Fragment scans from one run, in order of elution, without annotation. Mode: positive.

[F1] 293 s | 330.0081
Large (above 10% of base peak): 98.985; 268.263; 269.267

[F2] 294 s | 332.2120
Large (above 10% of base peak): 98.985; 260.875; 268.264; 269.267; 270.270; 304.865; 332.213
Small (below 10%): 100.989; 176.989; 259.879; 261.856; 271.273; 286.854; 303.867

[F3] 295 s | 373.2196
Large (above 10% of base peak): 91.058; 287.006; 373.220
Small (below 10%): 73.047; 75.044; 92.057; 93.055; 169.841; 262.883; 264.879; 278.867; 278.897; 285.010; 286.011; 301.061; 305.019; 312.158; 313.166; 357.067

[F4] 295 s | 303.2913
Large (above 10% of base peak): 240.232; 241.236; 242.238
Small (below 10%): 259.859; 262.874; 277.870

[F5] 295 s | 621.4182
Large (above 10% of base peak): 66.989; 621.419
Small (below 10%): 70.066; 131.981; 149.848; 247.243; 528.545; 545.557; 616.284

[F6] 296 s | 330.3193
Large (above 10% of base peak): 98.985; 268.264; 269.267
Small (below 10%): 176.989; 258.877; 270.270; 302.867; 330.319

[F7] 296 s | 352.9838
Large (above 10% of base peak): 101.060; 127.033; 201.057; 274.980; 276.869; 352.985
Small (below 10%): 59.050; 114.025; 128.040; 139.016; 276.977; 291.250; 324.835

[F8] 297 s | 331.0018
Large (above 10% of base peak): 98.985; 268.263; 269.267; 270.270
Small (below 10%): 174.992; 176.989; 258.877; 302.867

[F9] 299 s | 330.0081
Large (above 10% of base peak): 98.985; 268.263; 269.267

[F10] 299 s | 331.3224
Large (above 10% of base peak): 98.985; 268.263; 269.267; 270.270
Small (below 10%): 116.995; 174.992; 176.989; 258.877; 284.856; 302.867

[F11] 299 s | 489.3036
Large (above 10% of base peak): 264.040; 489.304
Small (below 10%): 86.097; 129.101; 184.074; 324.174; 362.783

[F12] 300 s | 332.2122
Large (above 10% of base peak): 98.985; 260.875; 269.267; 270.270; 304.864; 332.213
Small (below 10%): 66.967; 100.989; 176.989; 225.985; 259.877; 268.263; 271.275; 286.855; 303.867; 322.839

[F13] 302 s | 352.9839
Large (above 10% of base peak): 101.060; 127.033; 201.057; 274.978
Small (below 10%): 59.050; 114.025; 128.040; 139.016; 168.077; 214.870; 266.897; 272.874; 276.870; 276.976; 324.834; 352.983

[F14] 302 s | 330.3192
Large (above 10% of base peak): 98.985; 268.263; 269.267
Small (below 10%): 176.989; 258.877; 270.270; 302.867; 330.319

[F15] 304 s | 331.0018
Large (above 10% of base peak): 98.985; 268.263; 269.267; 270.270
Small (below 10%): 174.992; 176.989; 258.877; 302.867

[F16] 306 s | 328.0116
Large (above 10% of base peak): 98.985; 174.992; 268.263
Small (below 10%): 300.869

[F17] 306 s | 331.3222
Large (above 10% of base peak): 98.985; 268.263; 269.267; 270.270
Small (below 10%): 100.989; 174.992; 176.989; 258.877; 284.856; 302.867

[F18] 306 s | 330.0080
Large (above 10% of base peak): 98.985; 268.263; 269.267

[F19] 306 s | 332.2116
Large (above 10% of base peak): 98.985; 260.875; 268.264; 269.267; 270.270; 304.865; 332.213
Small (below 10%): 100.989; 176.989; 242.865; 259.880; 271.273; 286.855; 303.867

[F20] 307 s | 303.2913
Large (above 10% of base peak): 240.232; 241.236; 242.239
Small (below 10%): 233.880; 259.859; 262.874

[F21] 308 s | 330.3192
Large (above 10% of base peak): 98.985; 268.263; 269.267
Small (below 10%): 176.989; 258.877; 270.270; 302.867; 330.319

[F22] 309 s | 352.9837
Large (above 10% of base peak): 101.060; 127.033; 139.016; 201.057; 274.979; 276.870; 352.985
Small (below 10%): 59.050; 102.063; 114.025; 128.041; 266.897; 276.977; 291.249; 309.055; 311.907; 324.837

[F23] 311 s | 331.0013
Large (above 10% of base peak): 98.985; 268.263; 269.267; 270.270
Small (below 10%): 174.992; 176.989; 258.877; 302.866

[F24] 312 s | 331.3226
Large (above 10% of base peak): 98.985; 268.263; 269.267; 270.270
Small (below 10%): 100.989; 174.992; 176.989; 258.877; 284.856; 302.867

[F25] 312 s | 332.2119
Large (above 10% of base peak): 98.985; 260.875; 269.267; 270.270; 304.865; 332.212
Small (below 10%): 176.989; 225.987; 242.864; 259.878; 261.856; 268.263; 271.272; 286.854; 303.867

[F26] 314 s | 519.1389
Large (above 10% of base peak): 91.058; 149.045; 167.055; 239.095; 281.051; 299.062; 300.062; 344.976; 359.029
Small (below 10%): 73.047; 86.097; 129.103; 225.042; 256.302; 329.151; 497.012; 497.085

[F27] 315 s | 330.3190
Large (above 10% of base peak): 98.985; 268.263; 269.267
Small (below 10%): 270.270; 302.867; 330.319

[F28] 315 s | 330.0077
Large (above 10% of base peak): 98.985; 268.263; 269.267

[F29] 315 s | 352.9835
Large (above 10% of base peak): 101.060; 127.033; 128.041; 139.016; 201.057; 274.979; 276.869; 352.982
Small (below 10%): 59.050; 66.959; 66.963; 102.063; 114.025; 168.077; 266.895; 276.977; 291.248; 309.054; 324.836; 339.897

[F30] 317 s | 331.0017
Large (above 10% of base peak): 98.985; 268.263; 269.267; 270.270
Small (below 10%): 176.989; 258.877; 302.867

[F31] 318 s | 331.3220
Large (above 10% of base peak): 98.985; 268.263; 269.267; 270.270
Small (below 10%): 174.992; 176.989; 258.877; 284.856; 302.867

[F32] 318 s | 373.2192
Large (above 10% of base peak): 91.058; 287.007; 373.220
Small (below 10%): 73.047; 75.044; 92.057; 93.055; 93.060; 246.869; 264.881; 270.975; 278.864; 285.010; 286.009; 301.058; 303.022; 305.019; 312.255; 312.290; 315.096; 357.068; 359.032

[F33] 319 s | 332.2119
Large (above 10% of base peak): 98.985; 260.875; 268.263; 269.267; 270.270; 271.273; 304.865; 332.213
Small (below 10%): 100.989; 176.988; 256.130; 259.879; 261.856; 286.855; 303.866; 322.839

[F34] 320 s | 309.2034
Large (above 10% of base peak): 59.050; 117.091; 309.203
Small (below 10%): 57.034; 229.982; 280.850; 285.924; 294.838

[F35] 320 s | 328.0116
Large (above 10% of base peak): 98.985; 174.992; 268.263
Small (below 10%): 176.989; 300.868

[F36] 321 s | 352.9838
Large (above 10% of base peak): 66.960; 101.060; 127.033; 128.041; 201.057; 274.979; 276.870; 352.984
Small (below 10%): 59.050; 89.060; 102.064; 114.025; 139.016; 168.077; 266.009; 276.976; 291.248

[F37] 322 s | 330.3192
Large (above 10% of base peak): 98.985; 268.263; 269.267
Small (below 10%): 270.270; 302.867; 330.319

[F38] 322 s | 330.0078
Large (above 10% of base peak): 98.985; 268.263; 269.267

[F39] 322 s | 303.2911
Large (above 10% of base peak): 240.232; 241.235; 242.239
Small (below 10%): 233.880; 259.859; 262.874

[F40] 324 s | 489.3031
Large (above 10% of base peak): 264.040; 489.304
Small (below 10%): 86.097; 169.991; 184.073; 360.061; 362.783; 370.038; 399.013; 409.786; 445.064

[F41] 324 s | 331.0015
Large (above 10% of base peak): 98.985; 268.263; 269.267; 270.270
Small (below 10%): 174.992; 176.989; 258.877; 302.867

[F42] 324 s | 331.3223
Large (above 10% of base peak): 98.985; 268.263; 269.267; 270.270
Small (below 10%): 100.989; 174.992; 176.989; 258.877; 284.856; 302.867

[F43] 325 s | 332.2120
Large (above 10% of base peak): 98.985; 260.875; 268.263; 269.267; 270.270; 304.864; 332.212
Small (below 10%): 100.989; 116.995; 163.940; 176.989; 242.866; 259.879; 261.856; 271.273; 285.857; 286.853; 303.865

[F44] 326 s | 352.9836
Large (above 10% of base peak): 66.960; 101.060; 127.033; 128.041; 201.057; 274.979; 276.870; 352.984
Small (below 10%): 59.050; 74.097; 89.060; 102.063; 114.025; 139.016; 202.064; 214.869; 266.896; 276.976; 291.248; 324.835

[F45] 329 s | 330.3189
Large (above 10% of base peak): 98.985; 268.263; 269.267
Small (below 10%): 258.877; 270.270; 302.867; 330.319

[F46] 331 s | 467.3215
Large (above 10% of base peak): 59.050; 101.060
Small (below 10%): 84.081; 86.097; 129.103; 141.985; 224.964; 242.932; 248.011; 261.019; 264.995; 268.946; 272.803; 458.104

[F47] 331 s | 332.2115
Large (above 10% of base peak): 98.985; 260.875; 268.264; 269.267; 270.270; 304.864; 332.212
Small (below 10%): 66.994; 100.989; 176.988; 242.863; 259.879; 261.856; 271.273; 286.854; 303.868; 322.840

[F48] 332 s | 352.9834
Large (above 10% of base peak): 101.060; 127.033; 201.057; 274.979; 276.870; 352.983
Small (below 10%): 59.050; 84.081; 102.063; 128.040; 129.102; 139.015; 168.076; 177.162; 202.066; 272.873; 276.977; 291.043; 291.248; 324.838

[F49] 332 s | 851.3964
Large (above 10% of base peak): 437.194; 438.199
Small (below 10%): 158.193; 562.086; 680.341

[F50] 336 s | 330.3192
Large (above 10% of base peak): 98.985; 268.263; 269.267
Small (below 10%): 258.877; 270.270; 302.867; 330.318

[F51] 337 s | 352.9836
Large (above 10% of base peak): 101.060; 127.033; 128.041; 201.057; 274.978; 276.869; 352.985
Small (below 10%): 59.050; 102.064; 139.016; 260.876; 272.873; 276.976; 291.250; 324.835

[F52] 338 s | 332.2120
Large (above 10% of base peak): 98.985; 260.875; 268.263; 269.267; 270.270; 271.273; 304.865; 332.213
Small (below 10%): 100.989; 176.989; 225.987; 259.878; 286.855; 303.866

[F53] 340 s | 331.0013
Large (above 10% of base peak): 98.985; 268.263; 269.267
Small (below 10%): 176.989; 258.877; 270.270; 302.867

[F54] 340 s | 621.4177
Large (above 10% of base peak): 621.419
Small (below 10%): 59.030; 70.066; 84.019; 91.038; 170.098

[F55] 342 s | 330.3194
Large (above 10% of base peak): 98.985; 268.263; 269.267
Small (below 10%): 270.270; 302.868

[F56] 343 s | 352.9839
Large (above 10% of base peak): 59.050; 101.060; 127.033; 139.015; 201.057; 274.980; 291.248; 352.985
Small (below 10%): 57.071; 66.930; 66.934; 102.063; 114.025; 128.040; 168.077; 198.971; 266.897; 275.983; 276.870; 276.977; 324.836; 337.904

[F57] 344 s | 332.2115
Large (above 10% of base peak): 98.985; 260.875; 268.264; 269.267; 270.270; 271.273; 304.865; 332.213
Small (below 10%): 100.988; 116.995; 176.989; 258.877; 259.879; 261.857; 286.852; 303.867; 322.839

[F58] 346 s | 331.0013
Large (above 10% of base peak): 98.985; 268.264; 269.267; 270.270
Small (below 10%): 176.989; 258.877; 302.867

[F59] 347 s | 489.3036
Large (above 10% of base peak): 264.039; 489.304
Small (below 10%): 66.900; 66.904; 86.097; 184.074; 208.950

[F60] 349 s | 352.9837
Large (above 10% of base peak): 101.060; 127.033; 128.041; 139.015; 201.056; 274.978; 276.870; 291.250; 352.986
Small (below 10%): 57.071; 59.050; 74.097; 102.064; 114.025; 117.091; 202.064; 266.897; 272.875; 276.977; 324.836

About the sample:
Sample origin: Bathymodiolus gladius
Acquired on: Q Exactive
Preparation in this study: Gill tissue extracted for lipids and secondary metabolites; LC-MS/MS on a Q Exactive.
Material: gill tissue
Dataset: Bathymodiolus comp
Tags: metabolomics
Repository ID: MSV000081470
